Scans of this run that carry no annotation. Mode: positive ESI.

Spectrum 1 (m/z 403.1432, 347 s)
strong (>30%): 207.0904 137.0691 400.3814 192.0798
medium (5-30%): 178.0753 180.0970 120.0792 191.0684 180.0788 384.1643 315.1596 258.1019 231.1385 166.0877 153.0696 387.2041 151.0796 122.0918 138.0860 214.1300 193.0837 257.0826 401.2427 190.0635 277.1435 175.0774 372.1738 187.1510 384.1965 189.0904 139.0763 172.0528 235.1868 401.3719 267.1305 132.0893

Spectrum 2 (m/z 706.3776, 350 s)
strong (>30%): 706.3813 180.0995
medium (5-30%): 581.2976 168.0990 582.2979 305.1795 456.2225 500.6993 194.1156 182.1156 583.2855 704.3737 303.1737 343.1626 439.1780 516.2477 533.2633 141.0544 270.1116 156.0778 311.1902 336.1386 202.0812 291.1443 392.2058 410.2202 291.1755 565.1743 306.1101 379.1553 506.2808 155.0702 345.1675 457.2079 207.0898 411.2167

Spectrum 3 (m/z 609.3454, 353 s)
strong (>30%): 180.1015
medium (5-30%): 484.2833 359.1946 303.1705 181.1038 301.1548 168.1010
weak (<5%): 305.1849 486.2608 287.1383 485.2737 124.0799 319.1644

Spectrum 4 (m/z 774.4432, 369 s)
strong (>30%): 774.4426 649.3587 357.1803
medium (5-30%): 650.3629 482.2636 358.1837 180.1012 470.2646 345.1804 483.2653
weak (<5%): 651.3682 359.1840 346.1828 471.2682 303.1717 126.0901 484.2720

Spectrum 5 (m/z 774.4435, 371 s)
strong (>30%): 774.4442 649.3586 357.1805 180.1015
medium (5-30%): 482.2648 650.3585 411.2282 296.1289 358.1824 303.1682 155.0677 470.2630 345.1793 595.3453 305.1819 651.3730 483.2653 286.1417 293.1792 772.4380 304.1726 207.0912 412.2275 297.1338 596.3778 647.3450 126.0939 471.2554 268.1352 357.2512 132.0853
weak (<5%): 358.1301 110.0713 467.2196 173.0789 181.1080

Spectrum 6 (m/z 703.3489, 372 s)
strong (>30%): 267.1149 295.1099
medium (5-30%): 180.1025 268.1199 200.0370 110.0709 424.1498 199.0523 296.1101 102.0551 703.3558 301.1535 269.1183 115.0852 425.1707 513.2441 455.1956 367.1326 578.2819 147.0358 583.2485 120.0834 235.0935 304.1033 537.2352 595.3531 305.1818 357.2322 363.2107 433.1712 548.2914 166.0633 182.0258 337.2109 335.2007 627.3074

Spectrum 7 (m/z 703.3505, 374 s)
strong (>30%): 281.1297 267.1166 295.1104
medium (5-30%): 309.1291 282.1364 438.1672 703.3547 180.1030 439.1684 424.1497 225.0661 253.0921 200.0360 110.0711 214.0508 258.1297 129.1054 609.3123 283.1278 268.1163 115.0870 215.1373 624.8132 335.1984 400.1570 120.0827 102.0517 297.1134 689.8418 340.2041 196.0374 287.1057 387.2650 694.3572 281.0788 647.3086

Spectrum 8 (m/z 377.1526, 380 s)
strong (>30%): 192.0799 207.0895
medium (5-30%): 208.0950 243.0767 206.0787 298.1197 361.1980 343.1674 258.1035 179.1475 326.1613 191.0659 214.1244 124.1110 342.1786 225.1760 232.0908 253.1436 192.1520 242.0936 269.1057 196.0919 263.0394 121.0979 187.0979 358.2540 185.0907 221.1597 124.0778 213.1881 307.1233 211.1266 137.0497 213.0894 222.1175 249.0771

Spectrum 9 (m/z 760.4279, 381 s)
strong (>30%): 343.1651 468.2491
medium (5-30%): 760.4279 344.1678 469.2500 456.2477
weak (<5%): 180.1009 470.2572 345.1734

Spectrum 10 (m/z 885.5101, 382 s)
strong (>30%): 885.5161 468.2485 593.3337 343.1626 760.4199
medium (5-30%): 180.0995 761.4351 207.0897 344.1748 594.3315 423.1707 469.2515 168.0981 405.1466 595.3384 883.4984 456.2476 467.2545 466.2343 352.1694 581.3330 129.1027 592.3210 467.2284 762.4341 388.1574 635.3688 418.1449 518.1467 591.3093 155.0689 377.1551 425.1710 181.0997 407.1436 582.3380

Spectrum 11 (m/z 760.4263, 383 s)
strong (>30%): 343.1652 468.2467
medium (5-30%): 760.4230 344.1678 180.1020 469.2529 472.2504 345.1690 758.4135 192.0833 470.2619 456.2419
weak (<5%): 196.0981 223.0873 423.1774 293.1870 457.1953 155.0686 168.0768 207.0891 235.0919 505.2542 411.2319 189.0770 473.2576 213.1245 414.1311 391.1476 282.1356 347.1674 373.2035 438.2029 255.1426

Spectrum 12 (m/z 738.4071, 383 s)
strong (>30%): 180.1010 434.2278
medium (5-30%): 305.1865 181.1040 435.2278 309.1380
weak (<5%): 207.0907 306.1902

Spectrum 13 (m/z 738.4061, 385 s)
strong (>30%): 180.1017 434.2263
medium (5-30%): 181.1040 305.1843 435.2299
weak (<5%): 309.1419 207.0889 306.1895 379.2932 293.1855 168.0993 155.0691 126.0901 138.0917 294.1805

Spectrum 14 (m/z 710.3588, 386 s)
strong (>30%): 281.1313 309.1257
medium (5-30%): 282.1349 710.3604 438.1675 214.0517 110.0703 225.0668 253.0914 283.1313 310.1291
weak (<5%): 196.0432 311.1256 439.1705 213.0683 180.1001 285.1351 102.0547 400.1650 595.3520 513.2458 627.3008

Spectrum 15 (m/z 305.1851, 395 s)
strong (>30%): 180.1004 182.0585
medium (5-30%): 164.0682 243.1519 214.1185 138.0951 147.1128 136.0756 141.0552 227.1168 152.0815 187.1469 131.0501 110.0896 303.1830 202.1182 256.1347 127.1027 133.1129 165.0755 174.0747 181.1059 197.1026 159.1209 219.0658 121.0975 226.1045 230.1355 231.1098 301.1126 167.0915 230.0400 288.1540 146.0948 296.1901 163.0945

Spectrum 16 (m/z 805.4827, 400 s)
strong (>30%): 180.1006 305.1868
medium (5-30%): 513.3059 209.1316 617.3344 155.0694 210.1160 514.3046 148.1100 120.0829 181.1060 233.1224 293.1791 199.1123 205.1065 502.2882 294.1241 191.0896 213.1069 301.1425 267.0961 165.1388 492.2420 503.3085 168.1051 335.1985 394.1472 224.1332 501.3073 373.1545 129.1018 294.1901 181.0526 365.2112 802.3123 336.1227

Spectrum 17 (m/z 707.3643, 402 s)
strong (>30%): 707.3635 582.2773
medium (5-30%): 180.1033 457.1977 439.1848 290.1018 292.1204 368.1855 345.1821 564.2690 595.3492 546.2771 470.2605 583.2883 150.0892 584.2816 414.1841 244.0986 522.2452 415.1913 168.1015 458.1935 689.3638 440.1780 291.1071 432.2533 215.1457 397.1756 293.1893 379.1698 580.2445 580.2983 207.0905 628.3910 369.1855 355.1697

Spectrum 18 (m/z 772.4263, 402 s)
strong (>30%): 772.4233 647.3419
medium (5-30%): 648.3514 180.1038 357.1793 421.1608 368.1987 126.0898 478.2384 479.2335 155.0716 482.2612 595.3381 205.1038 335.1874 304.1740 173.0800 287.1375 293.1887 127.0708 323.1830 480.2548 358.1840 120.0807 165.0550 167.0684 480.0927 680.3159 464.1592 369.1884 480.2389 207.0820 308.1623 251.1015 359.1969 109.0227

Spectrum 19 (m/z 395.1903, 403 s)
strong (>30%): 393.2259 173.1353 281.2058 324.2865 107.0879 163.0703 180.1020 91.0533 149.0956 195.1137 165.0955 253.0708 377.2318 217.1272 131.0820 244.0986 95.0916 335.1904 150.0924 155.0626 221.1347 178.1195 268.1581 340.1909 120.0764 213.1290 145.0966 169.1140 136.0715 139.0492 108.0796 131.0547 183.0922 251.1456 347.1316 121.0997

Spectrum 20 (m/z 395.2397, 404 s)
strong (>30%): 395.2373
medium (5-30%): 155.0689 377.2299 393.2215 149.0582 199.1505 348.1374 133.1006 151.1103 318.2026 156.1013 171.1162 203.0814 220.1838 357.2786 177.1328 166.0729 180.1067 255.1715 167.0963 213.1183 109.0296 307.1719 264.1073 241.1690 110.0730 133.0716 210.1370 281.1523 149.1337 334.1938 126.0959 311.0756 246.1337 316.2611 141.0529

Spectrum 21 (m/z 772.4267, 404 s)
strong (>30%): 772.4263 180.1008 357.1766 647.3437
medium (5-30%): 470.2678 303.1623 482.2675 649.3625 155.0687 648.3361 358.1885 479.2426 293.1890 210.1118 478.2270 595.3449 152.0746 173.0752 215.1356 136.0781 313.1545 442.2575 451.2400 168.0990 421.1509 567.3111 125.0671 367.2217 755.4033 129.1055 369.1440 201.1171 370.1437 181.1038 120.0793 646.3276

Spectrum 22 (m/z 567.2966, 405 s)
strong (>30%): 180.1006
medium (5-30%): 567.3022 181.1032 189.1665 317.2078 207.0876 305.1877 565.3497 564.3758 302.1584 487.3366 303.1550 133.0995 168.0995 155.0695 109.1028 376.2217 166.0865 469.3302 306.1991 208.0862 564.1480 175.1467 126.0887 260.1137 123.0767 564.3180 565.2969
weak (<5%): 191.0905 215.1354 299.1444 191.0576 466.2145 506.1307 395.1927 184.1075

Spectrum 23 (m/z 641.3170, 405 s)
strong (>30%): 516.2344 429.1658 301.1554 431.1815
medium (5-30%): 517.2333 180.1019 303.1348 328.1428 430.1698 302.1617 432.1876 293.1845 401.1630 303.1662 223.1087 329.1457 204.0999 281.1318 498.2118 168.0992 330.1616 518.2446 126.0882 222.1147 166.0805 170.0784 624.2902 413.1769 361.1742 304.1664 194.1142 269.1335 466.2326 208.0936 181.1075 273.1698

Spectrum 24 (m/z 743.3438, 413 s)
strong (>30%): 180.1015 207.0901
medium (5-30%): 181.1050 421.1526 235.0959 403.1418 375.1331 439.1614 423.1517 305.1845 339.1566 192.0797 422.1524 404.1478 223.0833 440.1763
weak (<5%): 377.1403 208.0947 441.1642 155.0712 405.1377 126.0896 169.0545 251.0902 236.1028 393.1439

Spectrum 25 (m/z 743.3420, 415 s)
strong (>30%): 180.1017 207.0908
medium (5-30%): 403.1479 421.1537 235.0988 375.1360 405.1357 181.1037 439.1660 377.1312 236.1021 192.0799 376.1349 258.1013 223.0863
weak (<5%): 208.0908 182.1068 404.1424 422.1620 339.1622 346.1288 305.1822 193.0850 393.1500 169.0510 395.1445 187.0635 323.1649 329.1333 441.1607

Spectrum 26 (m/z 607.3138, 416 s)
strong (>30%): 289.1559 168.1016 166.0863 293.1824 150.0918
medium (5-30%): 180.1026 290.1544 273.1184 271.1460 148.0739 229.1366 464.2268 277.2151 369.2595 301.1571 275.1712 287.1339 192.0794 226.1030 108.0821 258.1627 591.3339 272.1479 315.0410 357.1340 255.1141 299.1300 355.1270 313.0764 603.2806 207.0910 297.1611 213.1258 378.1357 589.3146 468.2578

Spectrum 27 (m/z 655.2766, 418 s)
strong (>30%): 655.2764
medium (5-30%): 180.1018
weak (<5%): 346.1860 236.1299 173.0823 361.1490 641.3782 230.0823 304.1454 357.1545 591.3354 305.1133 618.2675 219.0702 303.1717 334.1288 596.2610 305.1821 281.1241 103.0574 147.0864 168.0983 127.9108 295.0950 442.2706 400.1861 357.1034 131.0388 203.1143 274.0258 385.8467 560.3528 220.1309 648.2345 166.0887 301.0989

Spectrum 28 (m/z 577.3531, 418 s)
strong (>30%): 577.3548 505.3360
medium (5-30%): 506.3391 180.1006 303.1347 192.0840 181.1035 212.0664
weak (<5%): 316.1943 123.0768 487.2437 168.0990 288.1324 166.0851 559.3826 164.0709 135.0810 575.3198 203.1313 249.1023 275.1716 505.2696 560.0034 575.4146 352.1382 507.3303 341.1303 545.3094 61.9329 556.2372 325.1248 341.1901 112.0726 137.0977 148.1151 180.1243

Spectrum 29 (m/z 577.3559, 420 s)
strong (>30%): 577.3551 505.3316
medium (5-30%): 506.3324 180.1020 162.1108 575.3121
weak (<5%): 505.5909 496.1600 507.3504 505.4191 286.1488 344.1628 126.0904 168.0975 266.1562 447.2816 534.3399 95.0863 271.2031 393.2297 125.0872 328.1797 365.9050 446.2630 447.3512 141.0716 562.3967 198.0609 315.1606 390.1554 156.0801 438.2187 161.1305 265.1842 415.2200 347.2516

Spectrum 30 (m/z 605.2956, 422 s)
strong (>30%): 301.1531 305.1480
medium (5-30%): 168.1006 180.1012 302.1570 603.3371 207.0891 303.1648 313.1506 287.1386 315.0390 277.2166 260.1022 182.0771 126.0936 235.0946 227.1220 121.0963 256.1125 603.4376 155.0651 133.0599 452.1699 315.0479 366.1733 515.2013 300.9161 464.2189 480.1152 222.1468 418.2332 289.1614 603.3966 605.2880 187.1528 367.1840

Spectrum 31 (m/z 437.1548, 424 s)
strong (>30%): 207.0954 180.0825 190.0667 235.0997 206.0850 208.0955 178.0780
medium (5-30%): 192.0695 153.0703 191.0714 181.0844 236.1015 205.0758 179.0814 203.0587 140.0499
weak (<5%): 167.0732 185.0473 163.0543 193.0717

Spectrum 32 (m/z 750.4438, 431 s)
strong (>30%): 180.1007
medium (5-30%): 166.0877 305.1867 181.1021 458.2626 129.1038 333.1822 110.0594 151.0761 154.0869 306.1871 325.1867 168.1003 416.6712 159.0606
weak (<5%): 503.3362 455.2645 341.1373 748.3673 649.3334 155.0661 246.1150 302.6942 129.0620 446.2490 367.2407 303.1631 143.0855 82.9171 477.2689 165.0677 123.0574 383.1841 444.2537 132.0692 297.0736

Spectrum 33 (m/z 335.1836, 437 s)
strong (>30%): 335.1824
medium (5-30%): 200.1510 147.1200 159.1195 173.1296 180.1039 119.0855 255.2113 145.1026 273.2230 197.1293 171.1190 242.9855 141.0744 333.2179 169.1046 182.1068 249.9097 214.1153 222.1146 151.1034 189.1506 231.0939 148.8954 199.1474 198.1397 299.1229 241.2071 149.0943 182.0210 265.9850 121.1036 91.0573 149.0230 223.1589 118.0746

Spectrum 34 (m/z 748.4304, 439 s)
strong (>30%): 180.1015 456.2501 331.1655
medium (5-30%): 457.2519 305.1857 181.1022 332.1709 458.2624 207.0868
weak (<5%): 306.1900 257.1284 455.2668 155.0708 180.0684 480.2290

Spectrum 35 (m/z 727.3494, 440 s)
strong (>30%): 180.1021 207.0914
medium (5-30%): 423.1693 377.1541 181.1046 192.0804 235.0972 405.1595 208.0952
weak (<5%): 305.1853 424.1726 425.1651 378.1539 379.1492 171.0676 407.1566

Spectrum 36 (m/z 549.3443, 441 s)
strong (>30%): 180.1015 257.1643
medium (5-30%): 134.0960 181.1070 258.1674 547.3496 549.3426
weak (<5%): 132.0812 300.1787 424.2659 135.1003 301.1861 299.1733 126.0897 162.0982 133.0924 305.1877 150.0938 240.1422

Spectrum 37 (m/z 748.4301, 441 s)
strong (>30%): 180.1015 456.2488 331.1682
medium (5-30%): 457.2557 305.1840 181.1086 207.0913 155.0692 441.1679 306.1932 192.0844 332.1672 126.0915 189.1617 458.2498 236.1024 442.1655 182.1079 327.1636
weak (<5%): 152.0699 245.1609 164.0786 278.2142 379.1197 395.1531 424.1526 208.0953 423.1457 399.1394 213.1593 445.1609 243.1712 173.1313 202.0826 387.1811 173.0817

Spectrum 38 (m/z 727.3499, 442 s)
strong (>30%): 180.1020 207.0917
medium (5-30%): 423.1703 181.1052 377.1522 192.0810 235.0986 405.1585 208.0943 305.1860 424.1713
weak (<5%): 171.0692 378.1551 425.1671 379.1512

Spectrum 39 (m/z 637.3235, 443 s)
strong (>30%): 345.1433
medium (5-30%): 180.1012 563.3807 346.1488 635.3960 207.0956 181.1086 327.1784 148.0694 286.1654 155.0672 347.1495 109.1046 285.1619 293.1958 565.3888 418.2250 250.1139 134.0617 577.2476 266.1001 429.1996 635.4752 238.1788 269.1625 519.8054 299.2122 443.2164 635.3112 197.0137 344.1811 197.0974 401.1894 600.4620 448.2271 451.2496

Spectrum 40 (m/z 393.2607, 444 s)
strong (>30%): 393.2599
medium (5-30%): 333.2406 147.1176 105.0674 327.2712 155.0711 157.0995 373.2785 217.1857 194.1254 210.0997 215.1788 108.0791 161.1338 133.0990 319.2449 134.0595 109.0878 273.2267 213.1658 185.1280 253.1431 309.2599 180.1031 288.2089 165.1241 149.0892 160.0693 149.1335 195.1106 261.1810 337.2523 356.2624 104.1154 145.1003 191.1429

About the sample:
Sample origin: Homo sapiens
Instrument: maXis
Study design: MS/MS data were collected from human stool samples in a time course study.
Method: maXis instrument, MS/MS
Material: stool
Data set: Human Stool Study from Human Stool
